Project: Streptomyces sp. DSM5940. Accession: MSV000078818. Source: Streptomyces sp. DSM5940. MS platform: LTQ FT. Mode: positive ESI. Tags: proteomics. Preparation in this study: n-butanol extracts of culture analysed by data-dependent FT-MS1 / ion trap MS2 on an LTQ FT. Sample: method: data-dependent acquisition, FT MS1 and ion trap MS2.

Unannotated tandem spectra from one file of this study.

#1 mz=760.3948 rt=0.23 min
742.360:100 741.390:87 685.409:29 597.400:16 727.466:11 743.450:11 750.461:10 584.298:9 684.439:9 598.472:8 716.416:8 695.463:7 686.538:6 715.497:6 579.420:5 659.448:5 667.651:5 551.660:5 628.401:5 644.447:5 531.337:5 625.620:5 732.473:5 724.500:4 713.546:4

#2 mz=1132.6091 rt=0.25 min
894.401:100 1114.557:27 858.444:20 876.458:19 1096.520:18 1097.525:11 1115.541:11 1103.477:9 743.419:9 877.441:8 859.406:8 735.357:6 865.360:4 1113.716:4 679.279:4

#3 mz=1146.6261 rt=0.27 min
894.422:100 908.436:74 1128.586:51 749.337:31 890.449:26 891.409:22 876.385:22 858.445:19 1110.569:17 1129.540:17 1111.513:15 511.271:12 877.443:12 743.395:11 1127.801:11 859.401:10 1117.549:9 895.411:6 964.448:6 763.450:6 676.411:5 740.430:5 1101.535:4 832.413:4 660.380:4 931.413:4 865.421:4

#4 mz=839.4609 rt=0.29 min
818.410:100 819.453:85 820.484:50 414.149:48 296.184:27 788.451:27 808.506:25 821.527:23 484.276:20 383.153:20 338.402:18 806.368:16 807.583:14 337.297:12 791.491:10 790.318:10 365.112:10 794.516:10 809.465:10 455.468:10 454.723:10 801.301:10 355.140:8 793.452:8 673.484:8 650.365:7 802.603:7 789.420:7

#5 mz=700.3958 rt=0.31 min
682.428:100 611.388:46 683.465:36 652.437:26 612.411:15 461.369:15 653.437:10 670.401:6 593.405:6 664.406:5

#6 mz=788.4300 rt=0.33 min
451.353:100 769.482:97 770.455:95 713.364:44 723.416:33 700.472:22 452.487:21 383.046:16 771.402:16 698.454:15 743.586:14 744.552:14 759.485:14 755.308:14 778.052:11 668.699:10 612.249:10 699.421:10 686.565:9 417.266:9 674.492:9 656.387:9 291.183:9 420.269:8 594.859:8 718.657:8 660.436:7 397.354:7

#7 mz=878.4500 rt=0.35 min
859.514:100 860.470:85 847.396:82 861.456:59 829.467:59 606.335:54 858.755:50 848.460:47 849.437:45 834.538:31 830.450:29 295.194:28 534.388:26 850.486:18 607.354:16 831.447:16 828.720:15 835.516:14 862.475:12 679.449:10 841.449:10 663.309:9 535.408:8 851.479:7 707.444:7 251.154:6 410.231:6 816.512:6

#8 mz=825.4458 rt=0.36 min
804.449:100 323.325:63 324.290:59 805.481:56 792.409:31 351.221:26 352.302:23 321.334:23 414.131:22 280.269:17 322.313:16 383.037:14 660.590:12 415.241:12 794.515:12 325.331:11 440.372:11 793.492:10 384.214:10 281.290:10 439.382:9 806.454:9 282.256:7 421.275:7 422.349:7 774.417:7 507.140:6 776.564:6

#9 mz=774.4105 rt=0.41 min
756.337:100 755.415:60 699.403:32 757.445:24 437.405:15 717.442:10 598.312:9 745.448:9 729.535:9 746.389:9 737.635:7 369.135:7 674.447:6 642.272:6 626.476:6 531.406:5 597.425:5 685.285:5 315.819:5 741.190:5 675.475:5 764.745:5 743.614:5 709.458:5 738.442:5 580.534:5 711.523:5 741.849:5

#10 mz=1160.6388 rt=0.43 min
894.424:100 908.421:57 1142.598:46 763.384:27 876.397:21 858.402:21 890.440:20 1124.513:19 891.397:19 1143.523:14 1125.614:12 511.212:11 1141.773:10 1131.546:10 877.407:9 859.361:9 743.455:8 978.521:6 945.470:5 865.385:5 1115.637:4 676.315:4

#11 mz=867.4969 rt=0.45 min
849.484:100 414.135:98 326.268:61 848.598:45 850.467:44 383.199:43 485.299:23 839.450:19 467.296:18 847.507:14 355.142:13 542.127:12 838.437:10 837.473:10 818.488:10 819.493:10 840.457:10 822.473:9 851.478:9 308.365:9 484.478:9 820.486:8 836.459:8 821.515:7 471.153:7 309.247:7 831.490:7 298.200:6

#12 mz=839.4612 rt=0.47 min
824.473:100 825.450:50 415.154:47 416.158:46 815.560:30 414.166:30 299.281:29 417.175:23 823.656:22 298.253:22 384.182:19 385.165:19 300.274:17 826.466:14 742.428:14 816.545:14 458.116:12 671.279:12 459.171:12 383.163:12 710.213:12 440.298:12 814.740:10 647.341:9 544.160:9 386.178:9 356.250:8 441.293:7

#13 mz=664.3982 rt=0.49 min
645.333:100 646.371:88 654.109:35 575.351:24 647.406:20 635.337:17 655.134:15 574.378:14 631.578:13 619.411:13 573.453:12 617.351:11 620.334:11 544.345:10 607.360:9 633.415:9 409.300:9 551.319:8 637.338:8 516.372:8 536.619:8 517.475:8 559.082:8 534.287:7 618.444:7 439.279:7 636.464:7 599.443:7

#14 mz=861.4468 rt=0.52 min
843.519:100 844.495:67 833.554:47 813.532:38 845.479:31 834.541:30 814.533:25 815.539:20 835.538:11 832.827:10 846.454:8 816.533:8 831.543:8 825.539:8 647.366:6 564.347:6 826.554:5 665.384:4

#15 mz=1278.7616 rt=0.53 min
839.333:100 1258.582:74 1259.572:65 414.152:51 1260.587:38 821.543:34 383.114:26 838.488:19 457.079:16 1241.510:15 825.350:15 1242.577:13 1240.685:12 1248.763:11 1244.636:10 1268.176:10 807.468:10 1038.549:9 1261.545:9 1243.503:8 861.470:8 1061.273:8 878.401:8 542.097:8 1223.963:8 1024.443:7 1233.768:7 894.453:6

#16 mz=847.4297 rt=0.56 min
830.508:100 820.512:47 831.488:38 800.525:37 829.682:20 821.513:14 801.510:14 802.497:13 819.507:12 818.496:8 832.480:8 812.479:8 799.501:6 648.343:4 565.318:4

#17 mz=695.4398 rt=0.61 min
676.368:100 677.403:79 503.255:78 678.373:31 650.412:29 502.282:26 685.218:26 651.432:16 547.346:14 605.494:14 546.395:12 634.410:11 686.118:11 566.297:10 500.250:10 663.352:10 658.228:9 664.435:9 662.472:9 648.225:9 504.317:9 563.662:8 314.138:8 607.441:8 621.500:8 529.392:8 665.698:8 652.458:7

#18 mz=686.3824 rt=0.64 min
668.403:100 597.417:39 669.414:37 638.406:25 447.341:13 598.414:12 667.317:12 331.176:12 639.447:9 579.354:6 615.399:6 465.438:5 656.475:5 355.188:5 650.472:4

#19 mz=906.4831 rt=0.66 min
634.370:100 889.504:80 862.545:56 295.174:53 562.433:50 888.483:49 635.460:32 863.503:27 887.459:27 890.486:20 707.393:20 563.544:17 410.167:13 735.408:12 875.391:9 507.264:9 743.258:9 857.417:9 886.488:9 844.491:8 861.652:8 877.449:8 708.433:7 691.442:6 296.223:6 845.493:6 710.463:6 876.380:5

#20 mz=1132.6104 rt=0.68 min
894.453:100 895.432:63 1115.559:33 1114.561:24 1097.553:22 896.427:19 877.430:19 876.436:17 859.432:16 1116.561:16 858.462:13 1098.546:13 1096.551:11 743.447:10 878.429:8 1104.559:8 860.428:8 1103.485:7 744.472:5 735.406:5 660.502:4

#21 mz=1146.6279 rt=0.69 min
894.399:100 908.451:70 895.448:61 1129.586:54 909.461:48 1128.589:43 891.451:32 749.411:31 1130.570:26 1111.541:24 877.462:20 896.446:17 1112.520:17 890.447:16 892.409:16 750.396:16 876.381:16 859.461:16 511.199:14 858.461:13 910.440:13 1110.559:11 743.491:9 878.440:9 860.452:8 1117.561:8 1118.587:7 964.481:7

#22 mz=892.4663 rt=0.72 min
620.369:100 875.497:93 874.496:84 848.435:66 873.508:62 295.205:54 872.547:54 548.418:47 849.511:35 621.344:35 862.516:31 876.485:25 861.488:21 863.503:21 693.469:20 843.514:19 549.394:18 842.618:18 844.458:17 410.210:12 845.435:11 721.464:10 507.302:10 830.485:9 710.428:8 694.436:8 831.512:8 860.681:7

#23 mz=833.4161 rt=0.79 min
815.447:100 805.516:38 787.449:29 816.479:28 785.530:23 786.582:20 451.332:17 804.769:17 788.438:15 814.406:13 806.604:10 803.476:7 744.501:7 784.843:6 647.442:5 797.503:5 564.385:4

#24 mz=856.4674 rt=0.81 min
839.403:100 686.353:57 725.285:55 685.323:32 838.408:32 502.292:30 724.267:25 840.400:23 841.476:23 743.266:20 503.286:19 742.247:11 831.472:10 811.440:8 484.236:7 726.286:7 687.351:6 485.257:5

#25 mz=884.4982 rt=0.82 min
867.406:100 753.292:55 714.372:49 868.414:48 869.384:32 754.309:21 502.281:20 503.256:19 771.344:15 715.332:15 857.336:14 713.395:14 752.379:11 855.354:9 772.339:7 485.283:6 504.333:5 839.473:5 770.547:4 823.509:4

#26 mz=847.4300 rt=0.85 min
827.437:100 817.476:44 828.442:36 797.444:27 826.417:25 414.182:24 815.463:24 825.446:21 818.487:19 816.502:18 798.499:13 833.445:12 799.456:12 647.350:9 819.404:9 383.163:8 809.454:8 800.462:7 304.222:6 742.455:6 743.494:5 834.508:5 564.367:5 415.195:5 542.143:4

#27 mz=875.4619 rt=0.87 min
857.499:100 858.477:66 847.515:38 827.473:32 848.584:29 828.469:21 845.480:12 685.308:10 839.493:10 856.439:10 846.489:10 665.319:8 830.467:7 829.527:7 838.380:6 564.288:6 840.494:5 724.228:5 355.207:5 666.350:5 502.270:4 331.239:4

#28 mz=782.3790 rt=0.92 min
606.347:100 738.360:47 764.431:43 534.376:41 765.443:40 607.365:40 679.395:29 739.425:19 725.427:19 707.365:18 509.368:17 535.424:16 680.469:12 726.421:11 491.362:11 492.367:10 766.442:10 508.333:9 663.416:8 411.203:8 708.404:7 763.413:6 463.377:6 614.353:5 510.349:5 490.384:4 720.411:4

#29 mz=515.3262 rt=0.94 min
383.220:100 497.350:77 496.347:67 498.322:23 483.286:22 382.412:17 484.306:13 505.276:13 486.358:13 469.383:12 470.371:11 471.485:11 367.244:11 386.277:10 397.374:10 455.444:9 472.358:9 468.329:8 401.253:8 385.323:8 506.177:7 478.281:7 291.212:7 482.271:7 315.310:7 349.303:7 423.354:7 384.282:7

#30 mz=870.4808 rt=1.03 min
854.427:100 855.418:78 856.441:47 701.340:46 740.269:46 685.262:45 502.259:28 853.551:25 700.335:22 838.431:22 355.300:20 758.228:17 739.258:17 724.324:17 503.224:16 741.329:16 331.205:16 702.373:15 742.341:11 504.255:11 484.177:11 370.164:10 864.468:10 485.288:10 847.452:10 839.388:9 414.118:9 837.382:9

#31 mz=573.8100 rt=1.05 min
564.948:100 454.914:57 447.847:30 559.920:27 555.570:21 556.555:18 445.978:17 216.139:13 379.349:9 564.014:9 438.903:8 550.742:7 554.597:6 546.337:5

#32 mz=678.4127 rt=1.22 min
662.372:100 663.412:68 671.038:29 664.458:27 593.398:27 591.272:23 620.413:15 636.459:15 581.384:14 548.362:13 652.303:11 637.387:11 644.443:10 635.551:9 648.303:9 653.419:9 314.185:8 489.362:8 549.310:7 607.414:7 658.075:7 597.314:7 651.328:7 535.493:7 671.904:7 515.309:7 443.290:6 567.339:6

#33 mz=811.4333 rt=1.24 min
794.475:100 636.382:96 785.522:89 768.419:80 795.428:54 786.578:40 635.424:26 767.606:25 737.372:24 515.339:22 564.418:22 514.316:20 796.415:20 784.510:18 755.535:18 709.531:18 415.215:17 693.252:15 539.380:14 563.492:14 769.480:13 520.366:11 521.352:11 776.417:10 414.209:10 781.454:9 562.405:9 270.256:9

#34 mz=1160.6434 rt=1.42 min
894.387:100 895.405:65 1143.564:58 908.462:57 909.450:38 1142.559:37 763.366:29 891.439:26 1125.573:26 1144.580:23 877.415:19 764.415:17 859.424:17 876.474:16 890.506:16 892.409:15 1126.551:14 858.424:14 511.220:12 1124.555:11 896.445:11 1132.510:9 743.496:8 910.423:8 860.424:7 1131.576:7 878.426:7 978.467:6

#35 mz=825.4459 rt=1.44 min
323.314:100 803.439:71 321.298:32 351.167:32 804.469:31 324.285:31 791.350:20 280.233:14 439.217:12 802.386:12 792.469:11 383.180:8 421.310:8 408.275:8 352.196:7 507.205:7 793.483:7 414.123:7 305.287:7 524.260:6 268.263:5 333.211:5 794.504:5 355.228:4 380.340:4 774.410:4

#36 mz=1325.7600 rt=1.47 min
1306.627:100 1305.617:85 884.411:73 1307.556:67 885.370:46 1269.593:28 1287.508:26 752.241:25 1270.702:25 1308.669:25 713.279:23 1288.534:22 1289.551:20 894.315:19 866.548:17 502.370:16 856.379:16 867.438:15 1086.671:15 1087.504:14 1292.579:14 1085.692:14 1280.514:12 870.441:12 868.348:11 1071.757:11 1293.458:11 1161.651:11

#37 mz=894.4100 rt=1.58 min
620.362:100 875.490:83 874.516:68 876.484:57 848.487:56 295.186:49 850.445:44 548.423:41 877.429:40 621.374:34 849.475:25 858.468:24 859.405:21 693.447:20 622.372:16 549.497:14 721.357:13 851.430:12 410.224:12 507.295:11 830.508:10 864.361:10 865.451:9 743.513:8 251.126:8 878.456:8 311.143:8 844.592:8

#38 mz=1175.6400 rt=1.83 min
908.423:100 1156.608:56 777.386:38 891.356:36 890.415:32 1157.650:26 909.473:18 511.283:15 936.477:10 763.238:9 992.505:9 922.538:8 1139.538:8 740.485:7 892.425:7 778.388:7 676.395:7 905.394:6 1138.506:4 1158.672:4 1155.594:4

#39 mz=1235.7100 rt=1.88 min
1216.620:100 1217.589:82 1215.606:32 1218.606:29 1198.538:24 1199.556:21 894.378:16 1190.609:15 1147.483:14 996.469:13 1203.495:12 908.447:10 1174.688:10 1202.596:10 1201.827:9 1191.672:9 1206.788:9 1200.641:9 1207.721:8 1172.737:8 1192.558:8 997.398:8 1019.369:8 1189.620:8 1204.535:7 895.478:7 922.552:7 930.065:7

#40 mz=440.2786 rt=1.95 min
425.496:100 430.482:41 299.291:27 422.227:26 416.503:13 426.481:11 421.333:9 431.469:8

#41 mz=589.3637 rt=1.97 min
280.226:100 439.399:90 579.159:78 430.215:51 454.993:50 571.352:45 570.320:35 580.036:25 408.247:25 426.391:21 469.652:14 476.328:11 574.473:11 460.235:11 470.305:10 310.232:10 379.447:9 572.343:9 323.312:8 455.987:8 418.262:7 351.193:7 544.188:7 446.539:7 573.609:6 314.158:6 501.259:6 468.735:6

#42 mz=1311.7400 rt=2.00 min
1291.585:100 1292.552:92 1293.557:88 870.359:61 1255.600:51 1256.686:43 871.376:39 1294.720:36 1275.688:28 1274.650:25 1273.568:25 1278.689:24 839.108:20 699.434:18 1072.471:17 1071.556:17 1073.444:17 1276.698:17 894.487:16 852.390:16 1257.641:16 857.363:14 853.505:14 1279.698:14 1266.543:14 1147.719:13 856.372:12 1225.645:12

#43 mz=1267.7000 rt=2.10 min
1248.526:100 1249.597:91 1250.653:64 1247.490:60 414.130:52 826.201:48 827.337:39 825.343:37 415.280:33 808.412:30 1231.607:25 807.383:21 840.316:19 383.212:18 1223.751:15 1028.368:15 1230.683:15 1232.558:14 384.207:14 443.199:14 809.425:13 1218.671:13 1224.612:12 1222.492:12 1245.611:12 1030.520:12 1052.114:11 1251.698:11

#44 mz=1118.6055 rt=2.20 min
894.408:100 1100.549:68 1082.503:52 1101.585:43 1083.477:35 1099.592:27 1089.648:20 858.446:19 743.369:16 876.373:15 908.560:14 859.376:14 877.461:13 903.499:12 1071.534:12 879.439:12 1073.637:11 721.227:10 1102.671:10 847.443:9 895.402:9 589.398:8 714.442:8 703.408:8 1074.773:8 880.373:8 1019.258:8 865.400:8

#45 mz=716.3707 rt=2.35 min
698.461:100 697.593:41 627.361:40 699.430:35 668.420:28 696.467:26 686.441:19 625.416:15 626.425:14 669.395:12 628.370:12 667.682:11 477.298:8 687.434:7 645.426:6 680.438:6 666.479:6 609.394:5
